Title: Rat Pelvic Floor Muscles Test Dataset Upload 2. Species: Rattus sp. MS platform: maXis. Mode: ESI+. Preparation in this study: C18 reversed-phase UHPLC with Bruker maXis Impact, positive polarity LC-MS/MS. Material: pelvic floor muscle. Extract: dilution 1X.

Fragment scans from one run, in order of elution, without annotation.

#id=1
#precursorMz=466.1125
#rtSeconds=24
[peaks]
(97.0283 2)
(116.0150 2)
(130.0490 3)
(136.0608 10)
(137.0450 2)
(152.0136 2)
(154.0309 2)
(155.0158 13)
(162.0209 12)
(162.0746 17)
(170.0234 3)
(179.0473 2)
(180.0102 3)
(180.0276 2)
(180.9934 7)
(188.0540 5)
(192.0497 10)
(198.0189 7)
(199.0048 2)
(203.0507 3)
(206.0646 11)
(216.0314 24)
(217.0321 2)
(228.0307 2)
(234.0586 9)
(235.0614 2)
(236.0391 2)
(241.1285 3)
(245.0583 2)
(252.0717 100)
(253.0737 13)
(255.0421 3)
(273.0542 3)
(319.0599 7)
(337.0687 3)
(391.0816 3)

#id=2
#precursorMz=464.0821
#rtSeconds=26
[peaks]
(97.0278 2)
(113.0249 2)
(128.0136 1)
(132.0748 2)
(136.0605 4)
(137.0445 3)
(144.0123 1)
(152.0177 1)
(155.0160 5)
(162.0211 8)
(162.0758 11)
(163.0784 3)
(170.0241 2)
(180.9953 6)
(188.0552 5)
(192.0508 7)
(193.0523 1)
(198.0219 4)
(199.0044 2)
(200.0183 1)
(204.0336 1)
(206.0655 8)
(207.0604 2)
(216.0313 8)
(231.0443 2)
(234.0606 7)
(235.0639 1)
(241.1279 2)
(245.0561 1)
(252.0710 100)
(253.0744 11)
(254.0788 2)
(273.0521 2)
(319.0641 3)
(337.0683 4)
(391.0804 3)

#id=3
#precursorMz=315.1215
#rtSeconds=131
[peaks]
(95.0499 3)
(105.0330 40)
(106.0353 6)
(139.0062 4)
(149.0579 100)
(150.0638 13)
(151.0703 3)

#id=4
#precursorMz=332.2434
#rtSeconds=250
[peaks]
(69.0726 4)
(83.0889 2)
(85.0289 46)
(97.0658 2)
(103.0392 4)
(105.0326 26)
(106.0378 3)
(113.0571 2)
(123.0808 4)
(129.0759 2)
(135.1145 3)
(137.0970 2)
(141.0914 2)
(144.1012 11)
(145.0481 6)
(149.0587 100)
(150.0625 8)
(153.1247 3)
(172.9505 2)
(217.1211 2)
(332.2429 25)

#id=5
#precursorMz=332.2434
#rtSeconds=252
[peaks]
(85.0284 13)
(97.0646 4)
(105.0332 28)
(106.0345 2)
(123.0823 7)
(125.0584 2)
(137.0949 3)
(144.0968 2)
(145.0478 3)
(149.0586 100)
(150.0605 8)
(153.1261 5)
(169.0889 4)
(255.1572 3)
(332.2440 11)

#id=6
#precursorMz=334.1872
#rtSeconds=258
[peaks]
(97.0640 3)
(105.0337 34)
(105.0709 3)
(109.0599 2)
(111.0433 2)
(113.0608 2)
(115.0752 3)
(123.0792 4)
(131.0726 4)
(149.0593 100)
(150.0614 13)

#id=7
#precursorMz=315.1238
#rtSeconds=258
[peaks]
(99.0458 4)
(105.0329 48)
(107.0866 5)
(109.0642 4)
(109.0983 4)
(123.0413 4)
(149.0594 100)
(150.0630 14)

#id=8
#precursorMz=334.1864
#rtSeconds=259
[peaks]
(97.0657 6)
(101.0600 8)
(105.0335 35)
(123.0796 3)
(131.0687 3)
(133.0989 3)
(149.0594 100)
(150.0628 13)
(169.0894 3)
(254.0675 2)
(277.1451 2)

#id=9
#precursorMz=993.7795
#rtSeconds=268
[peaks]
(72.0820 13)
(84.0448 12)
(84.0813 15)
(86.0977 64)
(102.0554 23)
(104.0533 60)
(106.0506 15)
(120.0810 46)
(129.1026 68)
(173.0919 32)
(199.0724 10)
(201.0883 43)
(201.1234 34)
(205.1002 17)
(217.0830 100)
(229.1194 24)
(231.1110 11)
(235.0928 22)
(243.0801 48)
(245.0798 11)
(257.1979 10)
(261.0916 33)
(288.1205 21)
(306.1299 16)
(316.1257 11)
(330.1135 13)
(330.1673 28)
(344.1302 18)
(348.1240 19)
(362.1393 17)
(403.1491 11)
(459.1607 36)
(460.1662 10)
(477.1684 43)
(590.2567 30)
(703.3418 9)

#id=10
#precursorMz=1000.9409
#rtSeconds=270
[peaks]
(72.0821 12)
(84.0812 13)
(86.0969 72)
(102.0553 29)
(104.0533 67)
(106.0503 17)
(120.0807 59)
(129.1024 66)
(171.1134 18)
(173.0930 28)
(199.0728 12)
(201.0878 48)
(201.1233 27)
(215.0845 15)
(217.0832 100)
(229.1205 20)
(233.0960 14)
(235.0952 29)
(243.0806 56)
(244.0832 10)
(245.0788 11)
(259.0934 15)
(261.0912 26)
(288.1212 16)
(306.1341 19)
(330.1146 10)
(330.1673 24)
(344.1303 23)
(348.1251 20)
(362.1426 15)
(403.1503 11)
(459.1591 31)
(477.1709 41)
(478.1713 11)
(516.2329 11)
(590.2535 34)

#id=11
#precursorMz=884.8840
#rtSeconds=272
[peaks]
(72.0823 25)
(84.0443 16)
(84.0811 27)
(86.0976 91)
(102.0559 32)
(104.0536 62)
(110.0713 16)
(120.0809 69)
(129.1029 100)
(130.0508 11)
(131.0816 13)
(136.0620 63)
(143.0814 13)
(155.0802 14)
(159.0774 19)
(171.1123 19)
(173.0938 19)
(173.1281 11)
(201.0888 36)
(201.1228 40)
(205.1034 15)
(215.0883 12)
(217.0828 73)
(229.1197 23)
(242.1892 12)
(243.0809 36)
(245.1333 12)
(288.1236 13)
(330.1672 27)
(344.1286 13)
(348.0716 78)
(348.1234 19)
(362.1369 11)
(428.0373 17)
(459.1614 18)
(477.1723 12)

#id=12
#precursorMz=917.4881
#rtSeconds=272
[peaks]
(72.0818 13)
(74.0608 11)
(84.0458 17)
(84.0812 24)
(86.0969 53)
(102.0553 28)
(104.0532 53)
(106.0503 24)
(110.0719 17)
(120.0811 82)
(129.1023 100)
(157.0987 12)
(159.0897 11)
(171.0775 14)
(171.1145 15)
(173.0924 31)
(183.1126 13)
(199.0715 15)
(201.0873 37)
(201.1236 36)
(215.1396 13)
(217.0835 70)
(229.1187 26)
(235.0944 15)
(243.0818 32)
(245.0782 13)
(257.1983 15)
(261.0915 15)
(288.1225 14)
(306.1309 11)
(330.1698 20)
(344.1284 10)
(348.1263 15)
(403.1523 16)
(459.1591 20)
(477.1669 17)

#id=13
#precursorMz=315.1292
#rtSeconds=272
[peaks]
(85.0291 18)
(93.0713 6)
(97.0656 7)
(105.0357 42)
(111.0456 5)
(121.1036 11)
(149.0620 100)
(150.0626 8)
(157.0199 5)

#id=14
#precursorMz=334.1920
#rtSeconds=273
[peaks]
(97.0665 3)
(101.0628 5)
(105.0357 23)
(123.0864 4)
(131.0740 3)
(137.0982 3)
(149.0623 100)
(150.0655 14)

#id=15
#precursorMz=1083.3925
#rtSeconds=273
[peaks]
(70.0684 8)
(72.0828 18)
(84.0834 16)
(86.0983 47)
(104.0560 9)
(110.0728 100)
(120.0826 32)
(129.1044 63)
(136.0798 10)
(155.0833 16)
(159.0795 8)
(171.1156 10)
(185.1685 79)
(186.1705 10)
(201.0899 10)
(201.1275 10)
(213.1638 38)
(214.1645 8)
(217.0845 17)
(226.1231 20)
(230.1522 10)
(243.0857 9)
(251.1593 11)
(339.2082 10)
(344.1472 9)
(362.1457 8)
(484.2943 8)
(654.3757 27)
(655.3806 10)
(767.4606 22)
(768.4672 16)
(866.5323 14)
(1014.2267 10)
(1014.5612 10)
(1054.6050 24)
(1055.6277 10)

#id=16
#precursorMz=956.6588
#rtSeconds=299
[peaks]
(70.0642 15)
(72.0794 9)
(84.0422 14)
(84.0790 28)
(86.0944 58)
(101.0684 14)
(102.0523 13)
(104.0512 16)
(110.0681 22)
(120.0773 47)
(121.0799 8)
(129.0984 100)
(130.0615 20)
(130.1001 8)
(136.0714 47)
(143.1135 11)
(159.0869 61)
(160.0893 11)
(169.0918 9)
(169.1303 10)
(171.1075 10)
(183.1449 20)
(186.1199 8)
(197.1234 10)
(200.1343 8)
(201.1178 18)
(211.1396 20)
(215.1340 10)
(228.1276 10)
(229.1099 14)
(238.1113 13)
(240.1278 8)
(244.0851 10)
(256.1226 15)
(261.0841 9)
(341.2094 9)

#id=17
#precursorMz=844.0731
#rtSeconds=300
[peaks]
(70.0646 18)
(72.0795 14)
(84.0429 20)
(84.0792 27)
(86.0945 61)
(87.0537 7)
(101.0688 9)
(102.0523 12)
(104.0505 17)
(110.0682 27)
(120.0770 64)
(129.0985 100)
(130.0615 24)
(132.0761 9)
(136.0719 51)
(143.1133 8)
(159.0871 51)
(160.0903 7)
(171.1078 12)
(173.1237 7)
(183.1447 15)
(197.1239 8)
(200.1332 9)
(201.1173 17)
(211.1389 12)
(213.0791 9)
(217.0775 10)
(217.1296 7)
(226.1125 8)
(228.1281 7)
(229.1103 9)
(231.1150 9)
(238.1114 9)
(244.0875 10)
(256.1232 10)
(267.1078 8)

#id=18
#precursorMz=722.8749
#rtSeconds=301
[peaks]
(70.0647 26)
(72.0793 13)
(84.0428 23)
(84.0791 33)
(86.0946 59)
(101.0678 10)
(102.0519 14)
(104.0502 16)
(110.0680 37)
(120.0772 71)
(129.0984 100)
(130.0607 34)
(130.0998 10)
(132.0759 18)
(136.0721 53)
(143.1138 13)
(159.0871 80)
(160.0902 10)
(169.0930 8)
(169.1281 11)
(171.1079 10)
(183.1075 8)
(183.1444 21)
(187.0760 9)
(187.1030 9)
(197.1216 9)
(201.1177 18)
(211.1390 14)
(213.0812 10)
(215.1325 9)
(226.1131 14)
(228.1286 8)
(231.1157 13)
(238.1112 8)
(244.0892 8)
(244.1236 8)

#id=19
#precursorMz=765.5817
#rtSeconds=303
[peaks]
(70.0638 13)
(72.0801 19)
(84.0426 20)
(84.0791 39)
(86.0944 56)
(87.0538 9)
(101.0682 11)
(102.0523 10)
(104.0499 11)
(110.0677 38)
(120.0773 66)
(121.0805 8)
(129.0986 100)
(130.0620 18)
(130.1013 7)
(132.0746 9)
(136.0717 49)
(143.1135 13)
(159.0870 53)
(171.1075 9)
(173.1238 10)
(183.1438 17)
(186.1195 10)
(197.1246 8)
(200.1347 9)
(201.1174 17)
(211.1392 10)
(213.0843 7)
(215.1333 7)
(217.1310 9)
(226.1116 10)
(229.1125 10)
(231.1160 8)
(240.1298 10)
(243.1309 8)
(244.1229 7)

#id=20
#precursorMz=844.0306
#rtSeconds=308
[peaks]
(70.0644 18)
(72.0794 19)
(84.0429 16)
(84.0787 29)
(86.0949 65)
(101.0688 9)
(102.0517 13)
(104.0500 15)
(110.0686 29)
(120.0779 58)
(129.0987 100)
(130.0612 15)
(130.1025 7)
(132.0773 7)
(136.0715 55)
(141.0979 7)
(143.1139 8)
(159.0858 38)
(167.0783 7)
(169.1275 8)
(171.1079 9)
(173.1249 6)
(183.1448 17)
(185.0876 8)
(185.1228 7)
(186.1193 8)
(200.1346 11)
(201.1172 16)
(215.1328 7)
(217.0773 11)
(228.1288 10)
(229.1096 8)
(231.1130 6)
(233.0901 6)
(240.1260 8)
(256.1245 7)

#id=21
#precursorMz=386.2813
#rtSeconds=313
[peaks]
(81.0670 6)
(85.0266 91)
(95.0830 13)
(121.0980 3)
(137.0940 4)
(144.0970 20)
(145.0463 12)
(165.1601 5)
(183.1670 6)
(189.1595 7)
(207.1697 5)
(255.1158 4)
(309.1983 11)
(386.2813 100)

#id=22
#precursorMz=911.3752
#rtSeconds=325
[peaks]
(70.0638 12)
(72.0801 14)
(84.0422 15)
(84.0793 22)
(86.0946 75)
(87.0537 7)
(102.0519 13)
(104.0501 19)
(110.0683 20)
(120.0775 66)
(129.0985 100)
(130.0602 9)
(130.1015 8)
(136.0715 69)
(137.0742 7)
(141.0980 10)
(143.1141 10)
(155.0780 9)
(157.1289 8)
(159.0865 39)
(169.0930 8)
(171.1093 9)
(173.1248 12)
(183.1451 8)
(185.1592 10)
(200.1350 12)
(201.1169 18)
(202.0802 9)
(211.1382 8)
(217.0788 16)
(217.1285 9)
(226.1129 11)
(229.1123 13)
(240.1310 8)
(244.0900 9)
(256.1236 8)

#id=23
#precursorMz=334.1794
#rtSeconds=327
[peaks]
(101.0615 3)
(105.0306 23)
(106.0366 5)
(109.0599 4)
(109.0963 3)
(123.0780 4)
(125.0550 3)
(131.0631 3)
(149.0558 100)
(150.0587 13)

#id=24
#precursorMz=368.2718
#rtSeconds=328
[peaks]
(81.0685 10)
(85.0267 100)
(85.0626 5)
(95.0475 2)
(95.0833 6)
(96.0861 4)
(97.0980 3)
(105.0657 3)
(107.0827 3)
(109.0969 8)
(111.0760 3)
(121.0578 6)
(121.0981 4)
(123.0383 6)
(123.0791 2)
(123.1142 4)
(129.0732 3)
(133.0969 8)
(137.0898 3)
(138.0615 2)
(144.0974 21)
(145.0999 4)
(147.1112 3)
(157.0456 3)
(163.1427 4)
(189.1587 10)
(190.1602 3)
(195.0831 5)
(207.1664 3)
(368.2731 52)

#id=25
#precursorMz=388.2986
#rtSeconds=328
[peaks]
(83.0469 4)
(84.0785 5)
(85.0270 96)
(86.0311 5)
(97.0624 6)
(97.0984 4)
(111.0791 8)
(111.1141 8)
(121.0969 7)
(123.0778 11)
(125.0943 5)
(135.1134 8)
(137.0958 4)
(144.0981 20)
(145.0446 22)
(145.0986 7)
(149.0203 11)
(149.1279 11)
(181.0816 6)
(209.1855 5)
(311.2192 10)
(312.2230 6)
(388.2980 100)

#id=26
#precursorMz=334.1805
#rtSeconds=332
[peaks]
(97.0601 3)
(105.0298 23)
(106.0368 2)
(109.0618 5)
(111.0764 2)
(123.0776 7)
(149.0558 100)
(150.0578 11)

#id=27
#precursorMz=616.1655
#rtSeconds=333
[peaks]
(123.0373 1)
(195.0822 1)
(498.1422 1)
(499.1413 1)
(543.1412 1)
(555.1534 2)
(556.1624 1)
(557.1523 30)
(558.1548 12)
(559.1592 2)
(614.1718 6)
(616.1649 100)

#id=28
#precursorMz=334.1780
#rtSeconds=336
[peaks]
(95.0862 3)
(97.0608 3)
(105.0312 22)
(111.0753 4)
(123.0785 7)
(149.0556 100)
(150.0585 10)
(169.0829 4)
(252.0761 3)
(277.1291 3)

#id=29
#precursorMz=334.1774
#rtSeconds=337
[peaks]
(97.0658 5)
(99.0388 4)
(105.0309 29)
(109.0610 8)
(115.0755 4)
(123.0768 5)
(141.0897 4)
(149.0558 100)
(150.0593 14)
(169.0849 4)
(223.0887 3)

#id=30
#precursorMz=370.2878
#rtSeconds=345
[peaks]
(85.0268 100)
(95.0817 5)
(121.0988 8)
(123.0765 10)
(125.0921 7)
(135.1099 5)
(137.0908 6)
(144.0960 21)
(191.1731 9)
(195.0814 7)
(209.1828 5)
(311.2148 9)
(370.2884 58)
